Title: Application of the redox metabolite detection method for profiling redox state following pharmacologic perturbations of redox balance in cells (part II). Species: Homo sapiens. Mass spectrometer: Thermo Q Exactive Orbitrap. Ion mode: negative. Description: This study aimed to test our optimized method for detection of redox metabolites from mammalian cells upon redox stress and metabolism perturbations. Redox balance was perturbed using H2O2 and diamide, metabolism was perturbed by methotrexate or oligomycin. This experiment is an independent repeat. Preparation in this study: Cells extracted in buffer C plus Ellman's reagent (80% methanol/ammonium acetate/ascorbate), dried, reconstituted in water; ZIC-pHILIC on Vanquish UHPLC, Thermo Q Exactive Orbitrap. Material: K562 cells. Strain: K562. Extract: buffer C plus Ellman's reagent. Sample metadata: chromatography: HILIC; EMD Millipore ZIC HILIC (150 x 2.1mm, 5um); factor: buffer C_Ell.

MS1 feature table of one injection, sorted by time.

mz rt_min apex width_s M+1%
185.022 6.69 1.5e5 11 -
280.044 6.69 1.4e5 16 -
316.740 6.69 1.3e5 9 -
189.088 6.69 1.2e5 15 -
389.820 6.69 1.2e5 11 -
158.003 6.69 1.1e5 15 -
820.575 6.69 9.1e4 46 -
296.476 6.69 7.9e4 20 -
153.031 6.69 7.7e4 15 -
150.042 6.69 7.4e4 13 -
335.063 6.69 7.4e4 15 -
318.933 6.71 7.7e5 9 7
244.066 6.71 1.3e5 14 27
155.046 6.73 1.9e5 11 -
319.079 6.73 1.5e5 20 -
324.034 6.73 1.5e5 20 -
342.045 6.73 1.4e5 19 -
190.010 6.73 1.3e5 24 -
265.045 6.73 7.0e4 11 -
381.970 6.73 6.4e4 15 -
259.130 6.75 3.5e5 13 11
149.046 6.76 1.6e5 13 -
166.055 6.80 1.0e6 15 -
111.009 6.80 8.3e5 17 -
593.960 6.80 1.7e5 21 24
151.040 6.80 1.1e5 111 -
293.115 6.80 9.8e4 13 23
171.067 6.80 9.1e4 59 -
192.053 6.80 7.4e4 11 -
353.037 6.82 2.4e5 11 12
142.999 6.84 1.0e6 22 7
161.009 6.84 8.5e5 15 -
180.034 6.84 5.7e5 15 -
372.061 6.84 1.2e5 9 -
334.990 6.84 1.1e5 20 -
384.098 6.84 6.9e4 33 27
158.046 6.84 6.3e4 15 -
226.018 6.84 5.9e4 38 -
121.030 6.87 7.5e5 82 -
157.026 6.87 2.4e5 13 -
